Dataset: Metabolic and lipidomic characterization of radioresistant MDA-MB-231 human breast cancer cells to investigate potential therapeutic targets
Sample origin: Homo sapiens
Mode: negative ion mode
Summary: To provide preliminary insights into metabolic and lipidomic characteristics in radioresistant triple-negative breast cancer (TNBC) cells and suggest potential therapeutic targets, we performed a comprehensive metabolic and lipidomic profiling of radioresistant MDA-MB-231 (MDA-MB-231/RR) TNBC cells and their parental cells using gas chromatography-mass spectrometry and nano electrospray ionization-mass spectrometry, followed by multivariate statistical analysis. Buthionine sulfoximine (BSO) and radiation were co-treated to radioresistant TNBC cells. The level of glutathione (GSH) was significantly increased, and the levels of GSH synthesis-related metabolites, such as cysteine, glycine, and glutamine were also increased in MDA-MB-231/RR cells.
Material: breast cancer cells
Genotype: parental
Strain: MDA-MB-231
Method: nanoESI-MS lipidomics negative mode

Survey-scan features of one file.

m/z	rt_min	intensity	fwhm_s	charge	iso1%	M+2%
536.6	0.91	7.5e3	4	-	-	-
568.2	0.91	5.4e3	10	-	-	-
535.0	0.91	1.0e4	6	-	-	-
788.4	0.91	9.6e3	10	-	-	-
584.0	0.91	5.4e3	3	-	-	-
585.1	0.92	1.2e4	8	-	-	-
562.3	0.92	6.6e3	1	-	-	-
560.7	0.92	5.8e3	1	-	-	-
608.7	0.93	5.7e3	14	-	-	-
785.9	0.93	8.9e3	3	-	-	-
885.6	0.93	8.1e3	4	-	-	-
610.1	0.93	5.5e3	12	-	-	-
584.7	0.93	1.1e4	3	-	-	-
561.0	0.93	7.6e3	10	-	-	-
586.3	0.93	6.1e3	4	-	-	-
539.1	0.94	5.5e3	9	-	-	-
564.1	0.94	1.0e4	8	-	-	-
535.4	0.94	7.3e3	1	-	-	-
563.1	0.94	1.6e4	3	-	-	-
885.4	0.94	7.1e3	2	-	-	-
760.2	0.95	6.7e3	8	-	-	-
747.6	0.95	5.4e3	4	-	-	-
562.3	0.95	7.2e3	3	-	-	-
887.6	0.96	6.5e3	6	-	-	-
583.0	0.96	5.6e3	12	-	-	-
760.6	0.96	6.3e3	10	-	-	-
565.3	0.97	9.3e3	2	1	54	-
535.2	0.97	9.1e3	5	1	54	-
608.2	0.97	5.5e3	4	-	-	-
563.1	0.97	1.6e4	2	-	-	-
788.4	0.97	8.8e3	8	-	-	-
786.2	0.97	9.8e3	16	1	68	-
536.3	0.97	8.9e3	12	-	-	-
594.2	0.97	8.9e3	5	-	-	-
586.9	0.97	7.9e3	11	-	-	-
584.0	0.97	5.7e3	1	-	-	-
863.6	0.97	5.3e3	4	-	-	-
535.1	0.98	9.9e3	5	-	-	-
559.0	0.98	6.3e3	6	-	-	-
595.2	0.98	5.7e3	13	-	-	-
563.3	0.99	1.4e4	1	-	-	-
561.1	0.99	7.5e3	9	-	-	-
566.3	0.99	6.8e3	1	1	58	-
887.6	0.99	6.4e3	5	-	-	-
585.9	0.99	6.1e3	4	-	-	-
586.6	0.99	7.8e3	15	-	-	-
594.2	0.99	9.3e3	3	-	-	-
587.3	1.00	6.2e3	1	-	-	-
537.3	1.00	1.1e4	2	-	-	-
563.0	1.00	1.8e4	5	1	51	-
566.1	1.00	7.7e3	11	-	-	-
610.7	1.00	5.5e3	26	-	-	-
562.0	1.01	5.5e3	2	-	-	-
537.1	1.01	1.2e4	11	-	-	-
584.4	1.01	7.7e3	1	-	-	-
786.3	1.02	9.4e3	7	-	-	-
585.3	1.02	8.7e3	1	1	61	-
610.9	1.02	6.0e3	6	-	-	-
594.2	1.02	9.1e3	3	-	-	-
786.8	1.02	7.3e3	6	-	-	-
885.7	1.02	7.1e3	1	-	-	-
564.2	1.03	1.0e4	10	-	-	-
788.5	1.03	8.9e3	4	-	-	-
787.0	1.03	6.8e3	2	-	-	-
760.2	1.03	6.2e3	2	-	-	-
585.0	1.03	1.4e4	15	-	-	-
559.0	1.03	6.0e3	6	-	-	-
885.6	1.04	8.6e3	4	1	50	-
561.5	1.04	6.1e3	2	-	-	-
509.2	1.04	5.9e3	9	-	-	-
565.0	1.04	1.1e4	13	-	-	-
564.6	1.04	9.6e3	5	-	-	-
760.3	1.04	6.7e3	1	1	71	-
863.6	1.04	5.5e3	4	-	-	-
595.1	1.04	6.2e3	5	-	-	-
747.6	1.04	5.5e3	4	-	-	-
562.3	1.05	7.1e3	2	-	-	-
563.3	1.05	1.5e4	1	-	-	-
787.6	1.05	6.1e3	8	-	-	-
585.8	1.05	5.9e3	2	-	-	-
760.2	1.05	6.7e3	15	-	-	-
584.2	1.06	8.6e3	3	-	-	-
887.6	1.06	6.3e3	3	-	-	-
759.9	1.06	6.0e3	1	-	-	-
611.2	1.06	5.4e3	3	-	-	-
586.0	1.06	7.3e3	18	-	-	-
885.6	1.06	7.6e3	3	-	-	-
584.7	1.07	1.0e4	4	-	-	-
563.9	1.07	9.8e3	3	-	-	-
760.0	1.07	6.5e3	2	-	-	-
787.6	1.07	6.2e3	4	-	-	-
594.2	1.07	8.9e3	3	-	-	-
559.0	1.07	6.5e3	10	-	-	-
560.7	1.07	5.5e3	2	-	-	-
785.3	1.07	5.5e3	2	-	-	-
563.0	1.07	1.7e4	9	-	-	-
562.0	1.08	5.7e3	2	-	-	-
562.2	1.08	6.4e3	5	-	-	-
887.6	1.08	6.7e3	3	-	-	-
566.0	1.08	6.6e3	3	1	51	-
563.3	1.09	1.4e4	1	-	-	-
560.8	1.09	6.6e3	1	-	-	-
786.3	1.09	1.1e4	16	-	-	-
584.4	1.09	7.6e3	1	-	-	-
593.8	1.10	6.9e3	2	-	-	-
587.2	1.10	7.2e3	2	-	-	-
594.2	1.10	1.0e4	7	-	-	-
558.5	1.10	5.4e3	5	-	-	-
568.2	1.10	5.3e3	8	-	-	-
539.2	1.11	5.4e3	8	-	-	-
785.9	1.11	9.2e3	9	-	-	-
561.7	1.11	5.5e3	6	-	-	-
596.2	1.11	5.3e3	10	-	-	-
785.6	1.11	6.6e3	2	-	-	-
835.7	1.11	5.3e3	6	1	65	-
535.3	1.12	8.6e3	1	-	-	-
788.3	1.12	8.9e3	6	-	-	-
566.1	1.12	6.8e3	10	1	52	-
760.3	1.12	7.5e3	5	1	63	-
578.1	1.12	5.4e3	7	-	-	-
565.1	1.13	1.1e4	9	-	-	-
587.0	1.13	8.0e3	9	-	-	-
610.8	1.13	5.3e3	9	-	-	-
887.7	1.13	6.3e3	4	-	-	-
584.2	1.14	7.2e3	5	-	-	-
562.5	1.14	1.0e4	1	-	-	-
582.9	1.14	5.3e3	24	-	-	-
788.5	1.14	8.7e3	5	1	54	-
586.9	1.14	7.3e3	6	-	-	-
537.1	1.14	1.2e4	13	-	-	-
885.6	1.14	8.0e3	7	-	-	-
535.3	1.15	9.5e3	4	-	-	-
564.7	1.15	7.3e3	1	-	-	-
564.1	1.15	9.9e3	5	-	-	-
610.5	1.15	5.6e3	6	-	-	-
616.0	1.15	5.5e3	18	-	-	-
584.3	1.15	8.0e3	3	-	-	-
536.7	1.15	6.6e3	1	-	-	-
594.2	1.16	8.4e3	7	-	-	-
609.1	1.16	6.3e3	14	-	-	-
536.1	1.16	6.2e3	9	-	-	-
747.6	1.16	5.6e3	6	-	-	-
887.6	1.17	6.5e3	6	1	45	-
594.4	1.17	9.6e3	2	-	-	-
608.3	1.17	5.5e3	15	-	-	-
535.1	1.17	9.6e3	10	-	-	-
509.1	1.17	5.4e3	7	-	-	-
785.2	1.17	5.3e3	3	-	-	-
788.5	1.18	9.1e3	4	1	50	-
537.3	1.18	1.1e4	2	-	-	-
561.1	1.18	7.3e3	13	-	-	-
584.7	1.19	1.2e4	5	-	-	-
562.4	1.19	9.8e3	1	-	-	-
761.3	1.19	6.1e3	14	-	-	-
566.0	1.19	5.6e3	1	-	-	-
609.2	1.19	5.7e3	3	-	-	-
564.2	1.19	9.8e3	8	-	-	-
885.6	1.19	7.3e3	4	1	69	-
788.5	1.20	8.7e3	3	-	-	-
582.7	1.20	5.5e3	10	-	-	-
536.0	1.20	5.5e3	1	-	-	-
565.3	1.20	9.0e3	1	-	-	-
566.2	1.20	7.4e3	8	1	47	-
586.3	1.20	7.1e3	2	-	-	-
760.6	1.20	6.8e3	9	-	-	-
785.7	1.21	7.8e3	1	-	-	-
559.0	1.21	7.0e3	15	-	-	-
786.6	1.21	8.3e3	7	-	-	-
536.0	1.21	6.1e3	6	-	-	-
539.1	1.21	5.6e3	4	-	-	-
563.7	1.22	7.2e3	1	-	-	-
561.5	1.22	6.5e3	3	-	-	-
584.9	1.23	1.2e4	20	-	-	-
584.0	1.23	6.1e3	5	-	-	-
609.0	1.23	5.7e3	11	-	-	-
594.2	1.23	9.8e3	4	-	-	-
565.3	1.23	9.5e3	3	-	-	-
747.6	1.23	6.3e3	4	-	-	-
578.1	1.23	5.6e3	13	1	51	-
760.1	1.23	6.3e3	9	1	69	-
586.3	1.23	5.8e3	3	-	-	-
584.3	1.23	7.6e3	3	-	-	-
788.1	1.23	7.2e3	3	-	-	-
863.6	1.24	6.7e3	6	-	-	-
560.9	1.24	6.7e3	3	-	-	-
584.6	1.25	9.3e3	1	-	-	-
785.6	1.25	8.1e3	3	-	-	-
586.9	1.25	7.3e3	10	-	-	-
786.2	1.25	9.8e3	11	1	78	-
562.1	1.25	6.8e3	12	-	-	-
594.4	1.25	7.3e3	1	1	46	-
609.0	1.25	5.4e3	2	-	-	-
537.1	1.25	1.2e4	10	-	-	-
566.3	1.25	7.1e3	5	-	-	-
788.3	1.26	8.1e3	1	1	45	-
564.8	1.26	7.9e3	1	-	-	-
788.7	1.26	6.9e3	1	-	-	-
788.4	1.26	9.6e3	8	1	39	-
561.2	1.26	7.1e3	15	-	-	-
609.1	1.27	6.4e3	10	-	-	-
535.1	1.27	9.7e3	6	-	-	-
563.1	1.27	1.7e4	7	-	-	-
760.4	1.28	6.9e3	7	-	-	-
536.1	1.28	6.8e3	8	-	-	-
586.4	1.28	5.6e3	4	-	-	-
887.7	1.28	6.7e3	3	-	-	-
537.3	1.28	9.3e3	2	-	-	-
561.1	1.28	6.4e3	6	-	-	-
760.6	1.29	6.2e3	3	-	-	-
565.1	1.29	1.0e4	11	-	-	-
564.7	1.29	8.7e3	3	-	-	-
562.1	1.29	7.5e3	12	-	-	-
586.0	1.29	7.1e3	8	-	-	-
787.9	1.29	7.1e3	16	-	-	-
787.7	1.29	5.3e3	5	-	-	-
594.2	1.30	8.1e3	5	1	49	-
585.6	1.30	6.8e3	2	-	-	-
559.2	1.30	5.4e3	1	-	-	-
586.9	1.30	7.5e3	11	-	-	-
885.8	1.30	6.7e3	1	-	-	-
564.2	1.31	1.1e4	3	-	-	-
535.0	1.31	9.4e3	8	1	54	-
785.9	1.31	8.8e3	11	-	-	-
563.0	1.31	1.6e4	3	-	-	-
785.5	1.31	8.0e3	10	-	-	-
887.6	1.31	5.9e3	3	-	-	-
584.4	1.31	1.0e4	4	-	-	-
787.0	1.32	6.9e3	10	-	-	-
587.4	1.32	5.7e3	1	-	-	-
563.1	1.33	1.5e4	3	-	-	-
565.4	1.33	8.4e3	1	-	-	-
760.1	1.33	6.6e3	8	1	77	-
887.6	1.33	5.6e3	5	1	50	-
585.9	1.34	7.4e3	15	-	-	-
863.7	1.34	5.7e3	3	-	-	-
562.0	1.35	7.6e3	16	-	-	-
566.1	1.35	7.1e3	9	-	-	-
788.4	1.35	8.4e3	7	-	-	-
558.9	1.35	6.7e3	13	-	-	-
885.7	1.36	9.1e3	3	-	-	-
561.1	1.36	7.8e3	9	-	-	-
587.0	1.36	7.2e3	3	1	57	-
538.1	1.36	5.6e3	14	-	-	-
786.2	1.36	1.0e4	12	-	-	-
563.9	1.36	7.3e3	1	-	-	-
536.1	1.36	6.1e3	15	-	-	-
863.7	1.37	5.3e3	1	-	-	-
786.4	1.37	9.6e3	6	1	62	-
608.7	1.37	6.2e3	17	1	59	-
885.6	1.38	8.2e3	14	-	-	-
787.2	1.38	6.9e3	12	-	-	-
747.6	1.38	6.1e3	13	-	-	-
760.3	1.38	7.3e3	8	-	-	-
789.3	1.38	5.5e3	13	-	-	-
586.8	1.38	6.9e3	3	-	-	-
594.5	1.38	6.1e3	1	-	-	-
610.4	1.38	5.6e3	15	-	-	-
564.2	1.39	9.8e3	6	-	-	-
587.7	1.39	5.8e3	5	-	-	-
886.6	1.39	5.3e3	2	-	-	-
537.0	1.39	1.1e4	2	-	-	-
760.7	1.39	6.1e3	2	-	-	-
559.0	1.39	6.0e3	9	-	-	-
887.7	1.40	6.7e3	6	-	-	-
760.3	1.40	7.1e3	17	-	-	-
594.2	1.40	1.0e4	19	-	-	-
565.1	1.40	1.0e4	4	-	-	-
807.6	1.41	5.3e3	6	-	-	-
584.9	1.41	1.2e4	13	1	52	-
759.6	1.41	5.4e3	3	-	-	-
509.1	1.42	5.4e3	6	-	-	-
535.5	1.42	7.2e3	2	-	-	-
609.0	1.42	5.6e3	6	-	-	-
564.7	1.42	8.2e3	3	-	-	-
586.8	1.42	8.0e3	7	-	-	-
562.4	1.42	6.4e3	1	-	-	-
561.2	1.43	6.4e3	5	-	-	-
887.6	1.43	5.5e3	6	-	-	-
535.3	1.44	7.6e3	1	-	-	-
787.0	1.44	5.6e3	12	-	-	-
788.0	1.44	7.6e3	4	1	41	-
565.7	1.44	6.1e3	2	-	-	-
584.3	1.44	9.2e3	6	-	-	-
561.7	1.44	5.3e3	2	-	-	-
564.9	1.44	9.3e3	3	-	-	-
564.2	1.45	1.0e4	6	-	-	-
566.2	1.45	6.8e3	12	-	-	-
788.4	1.45	9.4e3	8	-	-	-
537.2	1.45	1.1e4	2	-	-	-
608.1	1.45	5.6e3	6	-	-	-
562.3	1.46	1.0e4	6	-	-	-
565.0	1.46	1.0e4	13	-	-	-
610.4	1.46	5.9e3	9	-	-	-
885.6	1.46	8.1e3	5	1	51	-
562.3	1.46	6.8e3	2	-	-	-
537.0	1.46	1.2e4	9	-	-	-
760.2	1.46	6.6e3	4	-	-	-
608.8	1.47	5.5e3	3	-	-	-
561.0	1.47	6.8e3	5	-	-	-
586.1	1.48	6.2e3	3	-	-	-
565.1	1.48	9.3e3	4	1	56	-
586.6	1.48	6.1e3	4	-	-	-
559.1	1.48	6.0e3	6	-	-	-
786.2	1.48	9.9e3	4	-	-	-
564.1	1.48	9.8e3	1	-	-	-
584.9	1.49	1.2e4	10	-	-	-
594.3	1.49	8.9e3	2	1	54	-
747.6	1.49	5.3e3	3	-	-	-
587.2	1.49	7.0e3	3	-	-	-
563.1	1.49	1.9e4	16	-	-	-
609.2	1.49	6.4e3	6	-	-	-
558.8	1.50	6.7e3	4	-	-	-
565.9	1.50	6.2e3	2	-	-	-
583.0	1.50	5.9e3	11	-	-	-
509.1	1.51	5.4e3	7	-	-	-
586.1	1.51	6.1e3	7	-	-	-
616.3	1.51	5.6e3	5	-	-	-
534.6	1.51	5.5e3	1	-	-	-
885.6	1.51	8.2e3	6	-	-	-
561.2	1.51	6.9e3	6	-	-	-
536.5	1.51	7.6e3	5	-	-	-
608.7	1.52	6.4e3	5	-	-	-
535.3	1.52	7.8e3	1	-	-	-
562.8	1.52	1.4e4	3	-	-	-
785.5	1.52	6.8e3	2	-	-	-
863.6	1.53	6.1e3	5	1	40	30
586.9	1.53	8.2e3	17	-	-	-
566.4	1.53	6.2e3	4	-	-	-
788.5	1.54	9.4e3	7	-	-	-
887.6	1.54	5.9e3	7	-	-	-
788.4	1.54	8.2e3	9	1	50	-
610.5	1.54	5.8e3	10	-	-	-
561.0	1.54	6.7e3	3	-	-	-
563.3	1.55	1.5e4	1	-	-	-
566.1	1.55	6.9e3	9	-	-	-
587.2	1.55	7.0e3	2	-	-	-
786.0	1.55	1.0e4	17	-	-	-
565.2	1.55	9.4e3	5	-	-	-
559.1	1.56	5.8e3	9	-	-	-
785.5	1.56	6.5e3	3	-	-	-
537.1	1.56	1.2e4	6	-	-	-
535.1	1.57	9.5e3	16	-	-	-
785.9	1.57	9.6e3	16	-	-	-
789.2	1.57	5.7e3	12	-	-	-
610.3	1.58	5.5e3	5	-	-	-
536.6	1.58	6.2e3	2	-	-	-
564.1	1.58	1.0e4	8	-	-	-
616.1	1.59	5.5e3	5	-	-	-
585.0	1.59	1.2e4	9	-	-	-
565.3	1.59	8.1e3	1	-	-	-
536.1	1.59	6.2e3	15	-	-	-
786.3	1.59	9.6e3	7	-	-	-
559.0	1.60	5.9e3	6	-	-	-
537.1	1.60	1.1e4	2	-	-	-
585.8	1.60	5.6e3	6	-	-	-
562.4	1.61	1.3e4	3	-	-	-
787.4	1.61	6.1e3	1	-	-	-
509.1	1.61	5.7e3	14	-	-	-
885.7	1.61	8.0e3	3	-	-	-
536.3	1.61	6.8e3	2	-	-	-
564.5	1.62	7.3e3	2	-	-	-
565.0	1.62	1.0e4	5	-	-	-
586.9	1.62	7.6e3	16	-	-	-
561.0	1.62	6.8e3	7	-	-	-
584.2	1.62	6.7e3	4	-	-	-
608.9	1.62	5.8e3	13	-	-	-
535.1	1.62	9.5e3	7	-	-	-
565.1	1.62	1.0e4	11	-	-	-
787.3	1.62	6.3e3	7	-	-	-
584.4	1.63	1.0e4	7	-	-	-
566.4	1.63	6.1e3	4	-	-	-
565.6	1.63	7.0e3	1	-	-	-
760.6	1.63	6.8e3	2	-	-	-
561.3	1.63	8.3e3	3	-	-	-
887.6	1.63	6.0e3	5	-	-	-
564.3	1.64	1.1e4	6	-	-	-
885.6	1.64	8.1e3	4	1	54	-
536.7	1.64	1.0e4	1	-	-	-
563.2	1.65	1.4e4	1	-	-	-
586.5	1.65	5.7e3	3	-	-	-
760.3	1.65	7.7e3	15	1	52	-
584.0	1.65	5.8e3	6	-	-	-
587.3	1.65	7.6e3	4	-	-	-
760.4	1.65	7.5e3	2	1	54	-
584.3	1.65	7.7e3	1	-	-	-
788.4	1.66	9.3e3	11	-	-	-
585.1	1.66	1.2e4	9	-	-	-
787.2	1.66	7.5e3	20	-	-	-
608.2	1.66	5.9e3	9	-	-	-
863.7	1.66	5.5e3	5	-	-	-
535.1	1.66	9.1e3	5	-	-	-
562.1	1.66	5.7e3	2	-	-	-
565.2	1.66	9.5e3	2	-	-	-
787.0	1.66	5.7e3	1	-	-	-
563.1	1.67	1.7e4	7	-	-	-
560.8	1.67	6.6e3	5	-	-	-
788.0	1.67	7.8e3	3	-	-	-
562.1	1.67	7.9e3	11	-	-	-
887.6	1.67	6.4e3	5	-	-	-
563.9	1.68	8.9e3	8	-	-	-
